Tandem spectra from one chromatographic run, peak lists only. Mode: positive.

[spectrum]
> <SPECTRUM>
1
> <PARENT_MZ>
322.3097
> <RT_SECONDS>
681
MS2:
70.0425=76
97.0497=95
107.0792=99
110.0667=210
111.0689=86
112.0904=60
121.1017=107
124.0840=57
134.0365=94
141.1122=76
161.0714=58
179.1433=63
189.0516=84
193.1211=87
198.1143=60
202.0450=57
233.8771=70
236.0313=52
239.1197=76
240.1105=74
242.1044=61
252.0839=94
262.2268=79
265.2354=63
281.1641=68
282.3268=73
284.3142=89
293.7391=82
320.3051=63
322.3087=999

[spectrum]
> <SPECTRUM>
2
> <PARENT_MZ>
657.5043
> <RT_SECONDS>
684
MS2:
124.0865=116
125.0712=153
125.1246=130
131.0432=137
138.1666=158
162.0997=204
166.0853=125
183.1187=148
205.0995=183
222.2277=123
227.2039=139
245.2165=118
251.1917=130
253.2848=153
265.1803=130
265.2699=158
266.2752=121
269.3073=123
281.2455=141
282.2866=155
370.3890=127
377.2689=151
417.3900=139
463.3173=132
475.5008=144
490.5023=153
491.3127=116
544.4109=134
555.3742=114
558.4891=123
591.4952=121
611.4890=116
611.5797=183
619.5397=123
655.4933=216
657.5083=999

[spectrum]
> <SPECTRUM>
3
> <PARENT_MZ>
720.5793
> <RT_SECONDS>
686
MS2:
81.0713=45
95.0838=48
101.0703=51
124.9978=75
125.9999=44
139.1449=41
155.0090=47
177.1665=42
184.0729=999
185.0768=72
195.1178=40
225.1232=68
240.2428=40
259.1839=42
262.2330=42
266.2560=48
283.2592=53
310.2144=44
339.3313=39
368.1733=39
421.1670=47
421.2267=42
491.4403=45
494.5563=44
538.5225=77
539.5201=56
552.3379=50
558.5640=39
567.3192=47
577.5125=128
578.5258=113
579.5252=48
605.5508=42
627.5209=39
671.6831=49
720.5892=116

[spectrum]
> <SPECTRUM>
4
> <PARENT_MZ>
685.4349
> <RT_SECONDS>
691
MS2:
86.0959=107
110.0647=95
114.0627=132
116.1120=93
135.1251=113
163.1469=98
177.1218=111
191.1100=97
209.0750=100
223.0638=98
225.2757=100
256.2294=100
284.0498=111
295.1038=111
299.0747=116
299.1332=107
303.0204=114
309.2739=104
328.1475=123
355.0773=182
357.0719=95
359.0337=93
370.3703=97
391.3674=109
394.2749=95
412.2730=107
429.0884=97
441.3148=93
455.4319=141
553.3391=100
617.5086=111
665.4576=107
671.4576=93
682.5644=95
683.4257=157
685.4349=999

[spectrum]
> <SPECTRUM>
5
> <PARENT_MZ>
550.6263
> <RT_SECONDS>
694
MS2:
98.0705=60
101.0679=69
102.0873=73
109.1030=87
123.1158=74
131.0475=54
148.0913=54
164.1025=54
222.1834=58
233.1548=62
233.8341=53
245.2442=55
247.0656=66
252.2693=57
256.1620=53
258.2724=59
265.2704=58
269.2221=68
269.3137=65
270.2820=142
282.3173=100
286.3149=66
296.2959=55
298.3476=58
307.2906=53
337.2653=61
401.4106=64
403.2367=59
441.1759=69
482.5287=60
494.5413=71
499.4394=58
533.5331=54
534.6219=68
548.6128=69
550.6249=999

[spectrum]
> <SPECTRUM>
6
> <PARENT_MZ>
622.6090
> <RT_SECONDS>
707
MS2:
45.0221=60
118.0647=65
120.9199=60
121.0983=74
134.0868=51
151.8302=52
169.1624=53
218.1068=58
226.7632=55
239.1468=58
247.2416=53
252.2653=111
253.2665=59
254.2829=62
257.2510=58
262.2776=60
264.2669=999
265.2691=216
266.9274=46
282.2775=285
283.3223=59
313.2673=46
324.1651=49
328.9570=87
359.2564=62
388.2891=50
448.9925=53
519.4167=55
587.7761=53
604.5974=53
605.6023=84
619.3157=48
619.4624=60
619.5115=73
620.4936=61
620.5989=89

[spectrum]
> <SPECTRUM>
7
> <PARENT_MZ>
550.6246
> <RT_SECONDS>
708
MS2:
109.0967=60
137.1308=68
224.1159=70
225.2302=85
227.1974=61
250.2563=70
261.2228=88
263.1476=89
264.2645=63
268.2988=65
270.3174=85
271.3199=74
273.2256=68
278.1532=97
278.2858=61
282.2838=97
285.2998=89
295.2223=86
307.1893=70
311.2896=61
312.3181=73
377.2137=80
387.3691=70
475.4478=94
485.3640=70
492.5304=122
492.5652=61
493.5622=137
494.5687=73
501.4801=63
506.4423=67
511.5548=68
534.5494=131
547.4256=63
548.3795=101
550.6275=999

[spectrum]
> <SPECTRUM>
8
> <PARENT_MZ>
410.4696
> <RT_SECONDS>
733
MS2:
65.9821=136
109.1009=108
123.1179=104
124.9954=114
130.1207=104
147.1180=116
156.1345=130
162.0919=106
164.0795=124
181.1198=102
187.1156=102
197.0298=118
203.1849=108
204.1381=124
213.1157=102
219.0856=136
228.2348=254
233.0353=114
240.1007=104
242.2513=128
242.2833=110
243.2869=114
256.2000=162
264.2678=120
265.2737=120
277.1828=104
283.2789=116
299.1770=100
301.1434=116
307.1128=106
308.1588=114
308.2635=132
365.2418=114
377.3567=112
408.4233=102
410.4708=999

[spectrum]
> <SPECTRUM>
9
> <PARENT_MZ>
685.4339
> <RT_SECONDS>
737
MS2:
119.0844=105
132.1015=120
151.1648=96
155.1055=105
164.1535=150
179.1191=102
184.0707=281
187.1457=105
217.1950=91
226.0785=117
229.1946=89
234.1231=100
234.2265=130
253.1549=126
261.2456=102
303.3104=102
323.0320=87
350.2675=111
363.2882=89
367.2888=113
405.2191=89
442.3501=126
472.2723=91
526.3992=91
553.3277=128
575.1324=96
608.3953=165
618.5005=111
628.5917=94
640.6448=107
643.5360=94
648.4974=94
681.4860=105
683.3171=109
683.3762=131
685.4338=999

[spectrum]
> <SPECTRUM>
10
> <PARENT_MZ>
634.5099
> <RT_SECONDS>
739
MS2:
109.0996=268
111.0912=302
121.0998=263
126.0963=292
132.1015=322
179.1757=268
225.1836=283
225.2254=356
264.1183=531
264.2678=438
265.2653=302
282.2794=507
292.1986=287
293.2109=283
339.2914=633
365.2460=341
405.3888=322
431.4495=341
436.4267=326
448.4011=287
456.4174=297
474.5318=292
502.5649=268
587.6201=268
591.4378=297
599.9767=331
601.5247=580
615.6044=317
621.4776=453
630.3769=297
631.3884=341
631.5079=370
632.4896=682
632.5620=326
632.5988=658
634.5109=999

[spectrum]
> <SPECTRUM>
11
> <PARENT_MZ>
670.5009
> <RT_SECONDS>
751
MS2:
80.9049=124
97.0946=83
107.0859=141
109.0615=117
114.0540=101
114.1304=119
118.0670=101
161.1342=108
179.0898=114
181.0504=184
199.0596=112
204.1354=96
225.0784=105
264.2637=124
281.2719=92
291.1620=87
311.1883=90
337.2690=361
341.3058=85
355.2830=110
420.2902=97
446.2577=123
508.3956=105
537.5816=90
558.3755=238
589.4600=114
625.5254=101
625.5652=85
635.5031=87
667.3993=88
667.5043=110
667.5397=96
667.5959=108
668.4066=92
668.6160=114
670.5012=999

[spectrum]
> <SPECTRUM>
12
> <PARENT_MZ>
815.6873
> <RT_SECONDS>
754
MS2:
52.9028=47
136.1181=45
146.9816=36
166.0951=47
171.1360=37
183.2156=34
184.0736=999
185.0757=194
186.0745=44
199.1369=34
207.9980=46
247.2910=36
252.2607=73
264.2693=253
264.3135=33
265.2746=38
266.2627=35
282.2780=54
314.3245=44
353.2655=40
374.1978=46
495.5900=39
604.6010=62
616.6025=110
617.5998=72
618.6148=40
632.1560=34
634.6098=83
635.6055=42
753.5249=42
797.6664=36
798.6951=38
811.5314=33
811.6035=91
812.6021=61
813.6406=48

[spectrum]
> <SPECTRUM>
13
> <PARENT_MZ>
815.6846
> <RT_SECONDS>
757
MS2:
111.8947=31
120.9661=35
121.1038=31
124.9966=28
174.8432=33
183.8699=32
184.0729=999
185.0740=53
186.0787=59
207.9988=30
247.1658=29
247.2534=33
249.0759=29
252.2753=56
264.2672=194
265.2680=52
280.9989=31
283.2827=37
342.3186=29
502.4921=30
604.6010=43
605.6052=31
616.6028=143
616.6722=32
617.6042=32
618.6014=66
619.6303=43
634.6119=150
634.7221=32
635.6194=48
701.6589=29
745.4510=31
797.6678=32
811.6072=103
812.6153=46
813.6230=38

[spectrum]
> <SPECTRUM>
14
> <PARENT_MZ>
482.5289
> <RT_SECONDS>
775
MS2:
85.0970=17
88.0749=17
97.0985=19
101.0755=21
109.1071=17
121.0621=17
125.0777=17
181.1519=17
207.2169=18
216.1882=17
220.1401=17
226.2504=104
227.2545=38
230.2479=31
239.2329=18
242.2825=31
253.1483=17
254.2835=181
255.2864=45
256.2977=30
258.2794=79
259.2823=25
282.3145=70
283.3211=40
287.3081=20
338.3774=22
422.2849=18
440.6665=19
445.3146=20
445.3943=17
464.5166=161
465.5218=43
479.5266=18
480.2974=18
480.5491=698
482.5285=999

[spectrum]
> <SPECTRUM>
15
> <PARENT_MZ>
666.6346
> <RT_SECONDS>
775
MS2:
104.0448=108
122.0988=98
161.0685=95
177.0895=105
193.1013=98
211.2163=96
252.2670=338
253.2727=198
264.0061=95
264.2677=999
265.2720=135
267.1288=95
271.3298=105
280.3091=115
282.2799=495
283.2628=101
290.1790=100
300.2920=96
315.1843=95
317.1743=105
321.2585=101
393.3901=105
409.3910=101
425.3213=96
425.3541=98
426.3222=96
454.2294=101
517.4797=98
536.5786=110
551.3939=96
623.5477=96
629.5975=118
630.6006=176
648.6090=139
653.0048=98
664.6397=176

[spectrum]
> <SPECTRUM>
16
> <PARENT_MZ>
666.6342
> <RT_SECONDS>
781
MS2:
111.0805=101
111.1161=101
124.0862=92
135.1158=112
149.1337=97
159.1172=131
179.0449=103
211.2024=126
247.2366=120
252.2700=602
253.2712=108
254.2698=113
255.2947=101
264.2681=999
265.1573=108
265.2719=391
282.2808=191
283.2766=225
300.2913=103
311.2906=175
322.3576=119
384.3753=161
437.3814=113
509.2794=94
523.4808=131
588.7131=94
593.2604=97
601.4760=105
618.7487=108
619.6094=97
630.6110=181
647.6185=96
647.6686=96
648.6403=158
649.6202=144
664.6180=202

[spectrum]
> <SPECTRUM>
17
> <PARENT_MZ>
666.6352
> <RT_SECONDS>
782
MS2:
79.0545=66
102.9612=66
123.1162=75
137.1313=71
173.1340=70
192.1888=62
227.0875=64
228.1041=67
243.1327=67
252.2679=238
253.2650=66
254.2846=64
264.2683=999
265.2724=239
266.2760=88
278.2818=66
282.2806=306
283.2658=110
283.2775=87
300.2896=70
308.2995=65
310.3167=61
311.1261=69
312.2965=98
400.2140=69
426.3648=62
448.4510=67
485.3659=60
602.5837=62
625.5604=64
628.5999=85
630.6224=72
648.6390=96
663.4517=151
663.6393=81
664.6240=113

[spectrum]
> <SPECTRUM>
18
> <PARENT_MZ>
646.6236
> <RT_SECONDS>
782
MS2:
89.0574=101
97.0616=81
101.0699=94
111.0869=87
112.1011=75
121.0997=104
123.0809=115
123.1206=111
133.0994=100
136.0394=94
139.0280=104
148.9785=87
156.1425=104
175.1144=83
182.1251=81
212.2063=80
252.2719=123
262.2549=94
264.2685=999
265.2705=145
270.2709=104
282.2834=108
285.2673=81
286.3091=76
306.2784=84
457.3643=78
500.3209=78
509.5670=76
577.5630=90
589.5270=92
598.6134=87
601.5817=92
630.6085=78
644.4328=92
644.5977=193
646.6288=457

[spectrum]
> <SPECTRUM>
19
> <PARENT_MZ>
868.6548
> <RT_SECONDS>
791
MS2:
86.0937=114
107.0837=123
177.0471=96
184.0740=999
185.0771=103
207.9990=155
231.1061=96
302.9638=202
303.1922=109
323.1160=123
344.3029=111
349.2707=103
494.5563=132
496.5775=107
497.5569=100
545.3654=96
566.4880=171
600.4652=100
606.4715=111
632.3490=98
687.6343=157
697.4826=100
722.5350=96
756.5455=105
782.5653=146
782.6390=120
783.5576=100
806.5618=121
808.5800=121
808.5988=239
810.5959=692
811.5991=293
812.5507=107
812.5989=128
816.0648=98
866.6579=107

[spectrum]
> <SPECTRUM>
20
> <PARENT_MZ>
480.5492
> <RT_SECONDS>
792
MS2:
101.0698=50
124.0840=55
124.9380=48
142.0253=60
150.0551=47
150.0965=58
158.0858=63
185.8972=45
213.1105=58
228.2631=53
230.1410=53
231.1130=48
234.1905=50
254.2854=60
256.2925=53
258.2758=55
270.3230=71
285.1798=57
309.1270=49
311.3397=83
324.3630=47
326.0801=58
335.3522=53
343.2206=65
363.1904=47
431.8492=50
436.2348=67
443.2461=54
456.3697=49
462.4453=58
464.5212=58
476.0346=59
477.0847=51
478.3234=47
478.7535=48
480.5498=999

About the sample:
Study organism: Homo sapiens
MS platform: maXis
Material: fermented food
Food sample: FF5
Title: CF Sputum vs. Food
Keywords: sputum
